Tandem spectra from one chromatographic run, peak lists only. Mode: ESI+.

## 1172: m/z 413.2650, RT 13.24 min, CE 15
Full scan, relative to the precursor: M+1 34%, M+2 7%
<msms>
  <pt mz="135.0042" intensity="136"/>
  <pt mz="293.1455" intensity="148"/>
  <pt mz="369.0831" intensity="216"/>
  <pt mz="370.9732" intensity="114"/>
  <pt mz="371.1617" intensity="1000"/>
  <pt mz="371.8872" intensity="85"/>
  <pt mz="372.1626" intensity="429"/>
  <pt mz="372.1704" intensity="291"/>
  <pt mz="373.1531" intensity="231"/>
  <pt mz="413.2670" intensity="303"/>
</msms>

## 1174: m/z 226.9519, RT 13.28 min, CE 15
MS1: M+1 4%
<msms>
  <pt mz="102.0331" intensity="382"/>
  <pt mz="119.0619" intensity="453"/>
  <pt mz="124.0894" intensity="536"/>
  <pt mz="126.0769" intensity="371"/>
  <pt mz="148.0856" intensity="1000"/>
  <pt mz="148.0896" intensity="401"/>
  <pt mz="168.1136" intensity="426"/>
  <pt mz="172.0877" intensity="689"/>
  <pt mz="173.0818" intensity="453"/>
  <pt mz="213.1128" intensity="865"/>
</msms>

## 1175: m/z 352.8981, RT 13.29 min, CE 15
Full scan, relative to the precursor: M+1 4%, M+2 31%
<msms>
  <pt mz="107.0596" intensity="150"/>
  <pt mz="148.0884" intensity="1000"/>
  <pt mz="149.0735" intensity="205"/>
  <pt mz="149.0852" intensity="115"/>
  <pt mz="160.0901" intensity="160"/>
  <pt mz="166.0827" intensity="165"/>
  <pt mz="189.1176" intensity="140"/>
  <pt mz="230.1423" intensity="710"/>
  <pt mz="231.1476" intensity="355"/>
  <pt mz="317.3820" intensity="265"/>
</msms>

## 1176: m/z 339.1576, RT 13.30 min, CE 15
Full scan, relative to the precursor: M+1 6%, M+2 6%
<msms>
  <pt mz="239.1275" intensity="1000"/>
  <pt mz="241.0470" intensity="389"/>
  <pt mz="243.1625" intensity="593"/>
  <pt mz="249.1129" intensity="500"/>
  <pt mz="266.8782" intensity="426"/>
  <pt mz="273.9260" intensity="444"/>
  <pt mz="281.1331" intensity="333"/>
  <pt mz="297.1562" intensity="315"/>
  <pt mz="301.1465" intensity="426"/>
  <pt mz="303.1420" intensity="556"/>
</msms>

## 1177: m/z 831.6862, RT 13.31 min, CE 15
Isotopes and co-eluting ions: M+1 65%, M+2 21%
<msms>
  <pt mz="106.9503" intensity="446"/>
  <pt mz="158.9618" intensity="413"/>
  <pt mz="158.9660" intensity="410"/>
  <pt mz="218.9226" intensity="300"/>
  <pt mz="226.9540" intensity="497"/>
  <pt mz="281.0489" intensity="367"/>
  <pt mz="354.8945" intensity="372"/>
  <pt mz="388.8498" intensity="298"/>
  <pt mz="422.8837" intensity="290"/>
  <pt mz="831.6906" intensity="1000"/>
</msms>

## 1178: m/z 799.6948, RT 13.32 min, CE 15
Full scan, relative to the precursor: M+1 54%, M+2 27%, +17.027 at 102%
<msms>
  <pt mz="122.9229" intensity="472"/>
  <pt mz="158.9643" intensity="383"/>
  <pt mz="218.9198" intensity="396"/>
  <pt mz="226.9498" intensity="977"/>
  <pt mz="258.9056" intensity="376"/>
  <pt mz="326.8897" intensity="287"/>
  <pt mz="352.9048" intensity="485"/>
  <pt mz="566.8900" intensity="321"/>
  <pt mz="578.8006" intensity="273"/>
  <pt mz="799.6986" intensity="1000"/>
</msms>

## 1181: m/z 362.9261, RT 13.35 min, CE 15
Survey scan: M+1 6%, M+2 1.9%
<msms>
  <pt mz="158.9624" intensity="451"/>
  <pt mz="197.1049" intensity="824"/>
  <pt mz="203.0586" intensity="1000"/>
  <pt mz="206.0691" intensity="527"/>
  <pt mz="241.1353" intensity="765"/>
  <pt mz="254.1868" intensity="863"/>
  <pt mz="304.3254" intensity="529"/>
  <pt mz="318.2526" intensity="510"/>
  <pt mz="322.2968" intensity="510"/>
  <pt mz="347.6649" intensity="510"/>
</msms>

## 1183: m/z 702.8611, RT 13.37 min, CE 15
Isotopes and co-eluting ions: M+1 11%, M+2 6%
<msms>
  <pt mz="112.9223" intensity="528"/>
  <pt mz="214.9162" intensity="1000"/>
  <pt mz="323.8480" intensity="576"/>
  <pt mz="373.6849" intensity="792"/>
  <pt mz="376.2931" intensity="453"/>
  <pt mz="424.7875" intensity="698"/>
  <pt mz="461.7895" intensity="547"/>
  <pt mz="528.3605" intensity="538"/>
  <pt mz="566.4029" intensity="566"/>
  <pt mz="676.7737" intensity="557"/>
</msms>

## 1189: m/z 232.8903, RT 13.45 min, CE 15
<msms>
  <pt mz="114.9269" intensity="363"/>
  <pt mz="132.9048" intensity="1000"/>
  <pt mz="134.8942" intensity="670"/>
  <pt mz="134.9064" intensity="465"/>
  <pt mz="151.9232" intensity="242"/>
  <pt mz="168.9250" intensity="289"/>
  <pt mz="174.9257" intensity="438"/>
  <pt mz="176.1035" intensity="316"/>
  <pt mz="190.8579" intensity="251"/>
  <pt mz="191.9398" intensity="307"/>
</msms>

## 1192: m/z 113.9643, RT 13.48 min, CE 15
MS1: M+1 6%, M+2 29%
<msms>
  <pt mz="100.5200" intensity="1000"/>
  <pt mz="101.4614" intensity="429"/>
  <pt mz="104.4470" intensity="683"/>
  <pt mz="108.2230" intensity="401"/>
  <pt mz="108.2978" intensity="487"/>
  <pt mz="109.6566" intensity="515"/>
  <pt mz="111.8232" intensity="544"/>
</msms>

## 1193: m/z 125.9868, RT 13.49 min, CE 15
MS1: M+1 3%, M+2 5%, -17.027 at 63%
<msms>
  <pt mz="101.7507" intensity="1000"/>
  <pt mz="122.9633" intensity="863"/>
</msms>

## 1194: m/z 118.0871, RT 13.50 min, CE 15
<msms>
  <pt mz="118.0854" intensity="1000"/>
</msms>

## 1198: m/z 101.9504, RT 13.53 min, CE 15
<msms>
  <pt mz="100.7522" intensity="590"/>
  <pt mz="100.8506" intensity="1000"/>
  <pt mz="102.3396" intensity="539"/>
</msms>

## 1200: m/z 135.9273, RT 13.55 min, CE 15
<msms>
  <pt mz="127.8905" intensity="1000"/>
  <pt mz="128.1466" intensity="790"/>
</msms>

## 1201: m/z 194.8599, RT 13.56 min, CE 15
<msms>
  <pt mz="107.0476" intensity="364"/>
  <pt mz="107.0516" intensity="525"/>
  <pt mz="111.9688" intensity="364"/>
  <pt mz="113.9639" intensity="1000"/>
  <pt mz="114.1229" intensity="338"/>
  <pt mz="114.9685" intensity="286"/>
  <pt mz="138.9657" intensity="624"/>
  <pt mz="142.0205" intensity="454"/>
  <pt mz="150.0037" intensity="351"/>
  <pt mz="156.8930" intensity="377"/>
</msms>

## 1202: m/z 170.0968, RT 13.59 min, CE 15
<msms>
  <pt mz="112.9225" intensity="516"/>
  <pt mz="116.9321" intensity="484"/>
  <pt mz="118.9663" intensity="1000"/>
  <pt mz="121.0232" intensity="631"/>
  <pt mz="130.9607" intensity="484"/>
  <pt mz="131.9314" intensity="774"/>
  <pt mz="144.0796" intensity="677"/>
  <pt mz="158.0609" intensity="645"/>
  <pt mz="159.9244" intensity="581"/>
</msms>

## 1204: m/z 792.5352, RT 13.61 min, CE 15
<msms>
  <pt mz="330.7804" intensity="495"/>
  <pt mz="359.1029" intensity="1000"/>
  <pt mz="508.7700" intensity="325"/>
  <pt mz="509.9234" intensity="555"/>
  <pt mz="583.2446" intensity="340"/>
  <pt mz="583.2970" intensity="325"/>
  <pt mz="633.4058" intensity="910"/>
  <pt mz="654.1805" intensity="415"/>
  <pt mz="783.6625" intensity="440"/>
  <pt mz="786.7980" intensity="375"/>
</msms>

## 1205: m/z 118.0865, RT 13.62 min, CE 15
<msms>
  <pt mz="118.0868" intensity="1000"/>
</msms>

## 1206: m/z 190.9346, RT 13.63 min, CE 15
<msms>
  <pt mz="102.9426" intensity="508"/>
  <pt mz="107.0502" intensity="1000"/>
  <pt mz="107.9592" intensity="487"/>
  <pt mz="109.9706" intensity="564"/>
  <pt mz="118.9174" intensity="539"/>
  <pt mz="128.9507" intensity="820"/>
  <pt mz="132.9021" intensity="763"/>
  <pt mz="135.0439" intensity="436"/>
  <pt mz="173.9272" intensity="487"/>
</msms>

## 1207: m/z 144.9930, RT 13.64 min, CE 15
<msms>
  <pt mz="125.9645" intensity="894"/>
  <pt mz="132.0820" intensity="1000"/>
</msms>

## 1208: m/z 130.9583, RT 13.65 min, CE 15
<msms>
  <pt mz="122.9664" intensity="1000"/>
</msms>

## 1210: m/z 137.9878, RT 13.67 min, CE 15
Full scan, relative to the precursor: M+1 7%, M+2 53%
<msms>
  <pt mz="101.8679" intensity="316"/>
  <pt mz="102.3159" intensity="342"/>
  <pt mz="102.5865" intensity="408"/>
  <pt mz="108.7002" intensity="776"/>
  <pt mz="110.9030" intensity="408"/>
  <pt mz="119.8187" intensity="605"/>
  <pt mz="122.8328" intensity="1000"/>
  <pt mz="124.3857" intensity="276"/>
  <pt mz="130.7693" intensity="250"/>
  <pt mz="136.2424" intensity="316"/>
</msms>

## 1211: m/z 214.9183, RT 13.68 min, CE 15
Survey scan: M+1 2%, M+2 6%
<msms>
  <pt mz="102.9427" intensity="150"/>
  <pt mz="116.9326" intensity="1000"/>
  <pt mz="118.9191" intensity="199"/>
  <pt mz="122.9494" intensity="168"/>
  <pt mz="134.9407" intensity="189"/>
  <pt mz="134.9457" intensity="406"/>
  <pt mz="136.9324" intensity="360"/>
  <pt mz="166.9303" intensity="184"/>
  <pt mz="174.9677" intensity="177"/>
  <pt mz="204.8163" intensity="156"/>
</msms>

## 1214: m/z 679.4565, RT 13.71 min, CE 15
<msms>
  <pt mz="110.0732" intensity="481"/>
  <pt mz="274.1333" intensity="539"/>
  <pt mz="329.1772" intensity="577"/>
  <pt mz="391.2563" intensity="461"/>
  <pt mz="421.9533" intensity="558"/>
  <pt mz="504.2159" intensity="1000"/>
  <pt mz="520.6656" intensity="442"/>
  <pt mz="522.9871" intensity="519"/>
  <pt mz="538.6017" intensity="461"/>
  <pt mz="631.6624" intensity="635"/>
</msms>

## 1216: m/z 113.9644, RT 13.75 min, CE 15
<msms>
  <pt mz="107.9443" intensity="1000"/>
</msms>

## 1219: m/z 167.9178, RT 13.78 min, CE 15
<msms>
  <pt mz="109.0786" intensity="546"/>
  <pt mz="109.9618" intensity="613"/>
  <pt mz="111.0124" intensity="742"/>
  <pt mz="148.9427" intensity="1000"/>
</msms>

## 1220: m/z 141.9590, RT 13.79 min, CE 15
<msms>
  <pt mz="102.0157" intensity="477"/>
  <pt mz="102.0527" intensity="364"/>
  <pt mz="103.9560" intensity="1000"/>
  <pt mz="113.9993" intensity="514"/>
  <pt mz="117.0555" intensity="432"/>
</msms>

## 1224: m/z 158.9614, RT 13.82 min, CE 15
<msms>
  <pt mz="121.9589" intensity="613"/>
  <pt mz="122.0761" intensity="1000"/>
</msms>

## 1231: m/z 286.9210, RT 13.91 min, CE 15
<msms>
  <pt mz="148.9239" intensity="123"/>
  <pt mz="150.9149" intensity="167"/>
  <pt mz="166.9351" intensity="158"/>
  <pt mz="170.9076" intensity="158"/>
  <pt mz="209.8736" intensity="1000"/>
  <pt mz="209.8796" intensity="293"/>
  <pt mz="210.8754" intensity="302"/>
  <pt mz="211.8695" intensity="256"/>
  <pt mz="227.8820" intensity="302"/>
  <pt mz="267.0923" intensity="124"/>
</msms>

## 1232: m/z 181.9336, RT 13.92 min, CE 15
<msms>
  <pt mz="104.0135" intensity="476"/>
  <pt mz="129.9583" intensity="397"/>
  <pt mz="132.9047" intensity="313"/>
  <pt mz="149.9072" intensity="587"/>
  <pt mz="150.9176" intensity="1000"/>
</msms>

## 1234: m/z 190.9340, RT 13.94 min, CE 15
<msms>
  <pt mz="104.9570" intensity="470"/>
  <pt mz="118.0412" intensity="642"/>
  <pt mz="132.9033" intensity="833"/>
  <pt mz="133.8765" intensity="602"/>
  <pt mz="134.9057" intensity="646"/>
  <pt mz="145.1845" intensity="854"/>
  <pt mz="147.0072" intensity="771"/>
  <pt mz="150.9196" intensity="625"/>
  <pt mz="151.0545" intensity="521"/>
  <pt mz="168.9251" intensity="1000"/>
</msms>

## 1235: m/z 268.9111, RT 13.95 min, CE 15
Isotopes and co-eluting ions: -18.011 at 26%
<msms>
  <pt mz="132.9048" intensity="877"/>
  <pt mz="148.9188" intensity="697"/>
  <pt mz="167.9160" intensity="560"/>
  <pt mz="172.8644" intensity="560"/>
  <pt mz="177.1093" intensity="433"/>
  <pt mz="182.9379" intensity="571"/>
  <pt mz="203.8308" intensity="444"/>
  <pt mz="210.8813" intensity="1000"/>
  <pt mz="230.8806" intensity="454"/>
  <pt mz="266.8327" intensity="412"/>
</msms>

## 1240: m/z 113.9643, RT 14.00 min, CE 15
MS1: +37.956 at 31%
<msms>
  <pt mz="102.7373" intensity="591"/>
  <pt mz="108.9204" intensity="750"/>
  <pt mz="109.3567" intensity="1000"/>
  <pt mz="111.0775" intensity="364"/>
</msms>

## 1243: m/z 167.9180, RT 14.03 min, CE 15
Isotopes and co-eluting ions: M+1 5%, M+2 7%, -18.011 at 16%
<msms>
  <pt mz="112.9568" intensity="1000"/>
  <pt mz="115.0905" intensity="421"/>
  <pt mz="126.9474" intensity="763"/>
  <pt mz="135.1566" intensity="737"/>
</msms>

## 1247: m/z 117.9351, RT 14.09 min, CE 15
<msms>
  <pt mz="105.8631" intensity="1000"/>
</msms>

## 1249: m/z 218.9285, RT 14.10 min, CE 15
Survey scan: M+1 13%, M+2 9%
<msms>
  <pt mz="112.9260" intensity="229"/>
  <pt mz="115.8432" intensity="275"/>
  <pt mz="115.9421" intensity="168"/>
  <pt mz="116.0629" intensity="344"/>
  <pt mz="118.9212" intensity="1000"/>
  <pt mz="120.9511" intensity="335"/>
  <pt mz="138.9688" intensity="328"/>
  <pt mz="151.9169" intensity="183"/>
  <pt mz="209.8736" intensity="198"/>
  <pt mz="217.2383" intensity="214"/>
</msms>

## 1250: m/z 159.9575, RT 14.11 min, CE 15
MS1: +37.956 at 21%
<msms>
  <pt mz="103.0095" intensity="826"/>
  <pt mz="113.0155" intensity="1000"/>
</msms>

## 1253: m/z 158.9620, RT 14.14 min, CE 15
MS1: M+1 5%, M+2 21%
<msms>
  <pt mz="109.9025" intensity="500"/>
  <pt mz="116.9253" intensity="633"/>
  <pt mz="118.4367" intensity="866"/>
  <pt mz="135.9441" intensity="600"/>
  <pt mz="154.2054" intensity="1000"/>
</msms>

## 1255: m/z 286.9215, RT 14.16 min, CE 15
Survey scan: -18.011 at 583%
<msms>
  <pt mz="132.9001" intensity="60"/>
  <pt mz="201.8878" intensity="74"/>
  <pt mz="209.8737" intensity="1000"/>
  <pt mz="210.8736" intensity="212"/>
  <pt mz="212.8707" intensity="124"/>
  <pt mz="227.8797" intensity="65"/>
  <pt mz="227.8859" intensity="238"/>
  <pt mz="228.8900" intensity="67"/>
  <pt mz="231.9576" intensity="164"/>
  <pt mz="250.8986" intensity="60"/>
</msms>

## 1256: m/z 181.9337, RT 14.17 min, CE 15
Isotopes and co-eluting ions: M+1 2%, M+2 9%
<msms>
  <pt mz="124.8995" intensity="640"/>
  <pt mz="124.9342" intensity="880"/>
  <pt mz="124.9446" intensity="677"/>
  <pt mz="132.9548" intensity="1000"/>
  <pt mz="138.9132" intensity="680"/>
  <pt mz="144.9927" intensity="800"/>
</msms>

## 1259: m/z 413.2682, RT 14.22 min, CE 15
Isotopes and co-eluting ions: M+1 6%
<msms>
  <pt mz="248.8291" intensity="667"/>
  <pt mz="249.8323" intensity="773"/>
  <pt mz="267.8490" intensity="720"/>
  <pt mz="274.7825" intensity="520"/>
  <pt mz="311.8368" intensity="1000"/>
  <pt mz="320.2903" intensity="520"/>
  <pt mz="320.7525" intensity="600"/>
  <pt mz="327.8081" intensity="453"/>
  <pt mz="329.8164" intensity="707"/>
  <pt mz="332.8329" intensity="467"/>
</msms>

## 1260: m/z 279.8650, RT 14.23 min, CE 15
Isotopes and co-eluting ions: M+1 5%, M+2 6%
<msms>
  <pt mz="135.9041" intensity="264"/>
  <pt mz="183.8979" intensity="417"/>
  <pt mz="187.8297" intensity="308"/>
  <pt mz="198.9326" intensity="626"/>
  <pt mz="200.8664" intensity="450"/>
  <pt mz="201.0405" intensity="297"/>
  <pt mz="201.0483" intensity="384"/>
  <pt mz="216.9422" intensity="1000"/>
  <pt mz="218.8944" intensity="330"/>
  <pt mz="234.8794" intensity="406"/>
</msms>

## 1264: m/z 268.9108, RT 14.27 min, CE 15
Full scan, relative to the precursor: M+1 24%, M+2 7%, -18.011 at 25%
<msms>
  <pt mz="110.1321" intensity="477"/>
  <pt mz="128.0030" intensity="693"/>
  <pt mz="132.9058" intensity="693"/>
  <pt mz="150.9170" intensity="408"/>
  <pt mz="167.9186" intensity="1000"/>
  <pt mz="210.8822" intensity="455"/>
  <pt mz="211.8814" intensity="489"/>
  <pt mz="212.8781" intensity="413"/>
  <pt mz="212.9446" intensity="489"/>
  <pt mz="248.7203" intensity="489"/>
</msms>

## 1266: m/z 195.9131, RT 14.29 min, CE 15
<msms>
  <pt mz="113.9643" intensity="587"/>
  <pt mz="116.9751" intensity="568"/>
  <pt mz="127.8935" intensity="522"/>
  <pt mz="136.9219" intensity="455"/>
  <pt mz="138.9665" intensity="841"/>
  <pt mz="140.9512" intensity="636"/>
  <pt mz="144.9663" intensity="432"/>
  <pt mz="150.8451" intensity="473"/>
  <pt mz="151.1717" intensity="1000"/>
  <pt mz="160.9238" intensity="773"/>
</msms>

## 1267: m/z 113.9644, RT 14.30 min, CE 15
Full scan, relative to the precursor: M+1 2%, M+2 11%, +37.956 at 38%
<msms>
  <pt mz="113.1079" intensity="1000"/>
  <pt mz="113.9618" intensity="920"/>
</msms>

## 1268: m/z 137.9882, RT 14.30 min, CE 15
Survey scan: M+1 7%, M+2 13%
<msms>
  <pt mz="118.4428" intensity="1000"/>
</msms>

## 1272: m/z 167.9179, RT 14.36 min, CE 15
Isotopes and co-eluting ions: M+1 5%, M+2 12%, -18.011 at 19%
<msms>
  <pt mz="110.9629" intensity="1000"/>
  <pt mz="113.9606" intensity="596"/>
</msms>

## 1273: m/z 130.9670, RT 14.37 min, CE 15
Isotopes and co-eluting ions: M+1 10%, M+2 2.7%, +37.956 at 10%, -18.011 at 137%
<msms>
  <pt mz="120.8333" intensity="1000"/>
</msms>

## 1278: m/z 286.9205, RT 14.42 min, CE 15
<msms>
  <pt mz="179.8763" intensity="89"/>
  <pt mz="192.8725" intensity="151"/>
  <pt mz="209.8751" intensity="1000"/>
  <pt mz="210.0161" intensity="91"/>
  <pt mz="210.8696" intensity="172"/>
  <pt mz="211.8742" intensity="96"/>
  <pt mz="212.8737" intensity="249"/>
  <pt mz="227.8822" intensity="200"/>
  <pt mz="228.8839" intensity="85"/>
  <pt mz="228.8960" intensity="130"/>
</msms>

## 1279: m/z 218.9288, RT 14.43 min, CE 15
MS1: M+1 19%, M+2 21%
<msms>
  <pt mz="109.0660" intensity="571"/>
  <pt mz="122.9785" intensity="603"/>
  <pt mz="130.9261" intensity="428"/>
  <pt mz="136.9319" intensity="603"/>
  <pt mz="138.9647" intensity="793"/>
  <pt mz="140.9600" intensity="428"/>
  <pt mz="156.9290" intensity="1000"/>
  <pt mz="174.9428" intensity="444"/>
  <pt mz="175.9461" intensity="428"/>
  <pt mz="204.8286" intensity="635"/>
</msms>

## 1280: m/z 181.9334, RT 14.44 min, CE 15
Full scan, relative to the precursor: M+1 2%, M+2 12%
<msms>
  <pt mz="100.9558" intensity="289"/>
  <pt mz="122.9373" intensity="865"/>
  <pt mz="133.9802" intensity="345"/>
  <pt mz="134.9711" intensity="1000"/>
  <pt mz="146.1643" intensity="269"/>
</msms>

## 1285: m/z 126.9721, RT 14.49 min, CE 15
<msms>
  <pt mz="124.0254" intensity="1000"/>
</msms>

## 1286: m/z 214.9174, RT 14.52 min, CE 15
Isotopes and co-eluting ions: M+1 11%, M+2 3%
<msms>
  <pt mz="102.0863" intensity="690"/>
  <pt mz="107.0858" intensity="517"/>
  <pt mz="118.9194" intensity="1000"/>
  <pt mz="118.9233" intensity="917"/>
  <pt mz="136.9327" intensity="594"/>
  <pt mz="137.9806" intensity="901"/>
  <pt mz="149.9072" intensity="767"/>
  <pt mz="178.9025" intensity="422"/>
  <pt mz="180.9900" intensity="364"/>
  <pt mz="184.1140" intensity="518"/>
</msms>

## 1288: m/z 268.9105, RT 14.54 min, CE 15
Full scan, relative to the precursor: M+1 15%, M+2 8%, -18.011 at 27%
<msms>
  <pt mz="132.9046" intensity="516"/>
  <pt mz="140.8731" intensity="337"/>
  <pt mz="152.1693" intensity="453"/>
  <pt mz="164.9240" intensity="388"/>
  <pt mz="166.9314" intensity="716"/>
  <pt mz="192.8762" intensity="558"/>
  <pt mz="209.9433" intensity="505"/>
  <pt mz="210.8803" intensity="1000"/>
  <pt mz="226.9247" intensity="368"/>
  <pt mz="230.8889" intensity="621"/>
</msms>

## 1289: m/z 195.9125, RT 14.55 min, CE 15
<msms>
  <pt mz="106.9942" intensity="360"/>
  <pt mz="107.0519" intensity="560"/>
  <pt mz="113.9667" intensity="380"/>
  <pt mz="118.9219" intensity="320"/>
  <pt mz="120.9544" intensity="1000"/>
  <pt mz="126.0590" intensity="780"/>
  <pt mz="136.9299" intensity="600"/>
  <pt mz="158.9723" intensity="338"/>
  <pt mz="160.0375" intensity="480"/>
  <pt mz="169.1120" intensity="500"/>
</msms>

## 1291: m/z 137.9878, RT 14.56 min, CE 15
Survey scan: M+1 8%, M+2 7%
<msms>
  <pt mz="104.3511" intensity="791"/>
  <pt mz="125.9671" intensity="1000"/>
</msms>

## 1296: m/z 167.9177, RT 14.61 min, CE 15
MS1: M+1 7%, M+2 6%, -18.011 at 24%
<msms>
  <pt mz="100.0784" intensity="500"/>
  <pt mz="106.9632" intensity="844"/>
  <pt mz="112.9572" intensity="1000"/>
  <pt mz="113.9503" intensity="781"/>
  <pt mz="152.0643" intensity="875"/>
</msms>

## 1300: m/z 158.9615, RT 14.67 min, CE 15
<msms>
  <pt mz="149.9084" intensity="1000"/>
</msms>

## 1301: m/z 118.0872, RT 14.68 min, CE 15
<msms>
  <pt mz="118.0852" intensity="1000"/>
</msms>

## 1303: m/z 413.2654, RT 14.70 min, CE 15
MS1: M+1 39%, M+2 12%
<msms>
  <pt mz="204.8352" intensity="697"/>
  <pt mz="205.8679" intensity="712"/>
  <pt mz="248.8303" intensity="1000"/>
  <pt mz="249.8364" intensity="820"/>
  <pt mz="267.8476" intensity="882"/>
  <pt mz="284.1536" intensity="712"/>
  <pt mz="293.8279" intensity="960"/>
  <pt mz="314.8585" intensity="608"/>
  <pt mz="332.3525" intensity="790"/>
  <pt mz="413.2693" intensity="666"/>
</msms>

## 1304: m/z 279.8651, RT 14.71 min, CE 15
<msms>
  <pt mz="120.9537" intensity="268"/>
  <pt mz="156.8905" intensity="436"/>
  <pt mz="172.0367" intensity="220"/>
  <pt mz="187.1066" intensity="220"/>
  <pt mz="198.9356" intensity="402"/>
  <pt mz="199.0335" intensity="260"/>
  <pt mz="201.0466" intensity="1000"/>
  <pt mz="202.0500" intensity="338"/>
  <pt mz="213.8741" intensity="386"/>
  <pt mz="248.8253" intensity="291"/>
</msms>

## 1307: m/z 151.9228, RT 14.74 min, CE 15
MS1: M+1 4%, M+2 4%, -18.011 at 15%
<msms>
  <pt mz="103.9415" intensity="556"/>
  <pt mz="109.2946" intensity="1000"/>
  <pt mz="113.9463" intensity="889"/>
  <pt mz="114.4279" intensity="519"/>
  <pt mz="129.1662" intensity="556"/>
</msms>

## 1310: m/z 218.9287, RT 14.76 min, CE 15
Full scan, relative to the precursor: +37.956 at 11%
<msms>
  <pt mz="110.0564" intensity="526"/>
  <pt mz="117.9575" intensity="282"/>
  <pt mz="122.9107" intensity="291"/>
  <pt mz="128.0642" intensity="1000"/>
  <pt mz="132.9050" intensity="795"/>
  <pt mz="136.9291" intensity="412"/>
  <pt mz="136.9331" intensity="521"/>
  <pt mz="151.9232" intensity="346"/>
  <pt mz="159.9700" intensity="385"/>
  <pt mz="203.1404" intensity="308"/>
</msms>

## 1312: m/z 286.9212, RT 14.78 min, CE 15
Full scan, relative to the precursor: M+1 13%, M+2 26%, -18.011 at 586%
<msms>
  <pt mz="149.9081" intensity="110"/>
  <pt mz="184.9522" intensity="116"/>
  <pt mz="192.8667" intensity="106"/>
  <pt mz="209.8741" intensity="1000"/>
  <pt mz="210.8725" intensity="121"/>
  <pt mz="210.8784" intensity="87"/>
  <pt mz="211.8712" intensity="87"/>
  <pt mz="212.8706" intensity="90"/>
  <pt mz="227.8852" intensity="152"/>
  <pt mz="229.8765" intensity="138"/>
</msms>

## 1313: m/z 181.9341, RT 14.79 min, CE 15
<msms>
  <pt mz="132.9016" intensity="533"/>
  <pt mz="134.9919" intensity="500"/>
  <pt mz="138.0924" intensity="533"/>
  <pt mz="156.9726" intensity="1000"/>
</msms>

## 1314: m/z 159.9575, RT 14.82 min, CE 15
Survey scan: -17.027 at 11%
<msms>
  <pt mz="106.2012" intensity="1000"/>
  <pt mz="133.0654" intensity="903"/>
</msms>

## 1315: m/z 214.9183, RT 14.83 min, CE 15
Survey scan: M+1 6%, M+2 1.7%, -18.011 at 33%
<msms>
  <pt mz="115.9609" intensity="733"/>
  <pt mz="118.9197" intensity="1000"/>
  <pt mz="134.9445" intensity="600"/>
  <pt mz="136.9329" intensity="567"/>
  <pt mz="150.9122" intensity="598"/>
  <pt mz="151.9160" intensity="767"/>
  <pt mz="156.8880" intensity="633"/>
  <pt mz="167.9155" intensity="691"/>
  <pt mz="172.9830" intensity="758"/>
  <pt mz="181.9728" intensity="667"/>
</msms>

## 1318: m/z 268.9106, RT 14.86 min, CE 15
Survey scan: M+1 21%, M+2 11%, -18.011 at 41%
<msms>
  <pt mz="110.0709" intensity="349"/>
  <pt mz="132.9047" intensity="500"/>
  <pt mz="145.1016" intensity="325"/>
  <pt mz="148.8573" intensity="294"/>
  <pt mz="150.9145" intensity="381"/>
  <pt mz="166.9324" intensity="294"/>
  <pt mz="191.8884" intensity="349"/>
  <pt mz="198.9324" intensity="1000"/>
  <pt mz="208.8853" intensity="357"/>
  <pt mz="210.8811" intensity="389"/>
</msms>

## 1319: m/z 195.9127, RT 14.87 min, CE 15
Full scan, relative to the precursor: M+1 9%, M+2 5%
<msms>
  <pt mz="110.0714" intensity="566"/>
  <pt mz="120.9546" intensity="941"/>
  <pt mz="121.9535" intensity="283"/>
  <pt mz="136.9321" intensity="264"/>
  <pt mz="138.9632" intensity="1000"/>
  <pt mz="140.9599" intensity="415"/>
  <pt mz="169.0195" intensity="283"/>
  <pt mz="174.9055" intensity="679"/>
  <pt mz="175.7977" intensity="358"/>
  <pt mz="180.9929" intensity="415"/>
</msms>

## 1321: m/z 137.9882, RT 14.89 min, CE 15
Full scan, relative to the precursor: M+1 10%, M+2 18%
<msms>
  <pt mz="122.9664" intensity="1000"/>
</msms>

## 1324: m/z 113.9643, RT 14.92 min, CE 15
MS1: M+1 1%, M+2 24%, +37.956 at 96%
<msms>
  <pt mz="106.6208" intensity="1000"/>
  <pt mz="109.5009" intensity="349"/>
</msms>

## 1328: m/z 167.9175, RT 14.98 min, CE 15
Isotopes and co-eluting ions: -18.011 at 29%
<msms>
  <pt mz="112.9563" intensity="947"/>
  <pt mz="140.0738" intensity="1000"/>
</msms>

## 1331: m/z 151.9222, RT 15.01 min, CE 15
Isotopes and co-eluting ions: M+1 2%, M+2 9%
<msms>
  <pt mz="111.9662" intensity="183"/>
  <pt mz="113.9646" intensity="1000"/>
  <pt mz="134.3321" intensity="366"/>
  <pt mz="137.1813" intensity="281"/>
</msms>

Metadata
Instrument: Waters SYNAPT G2-S
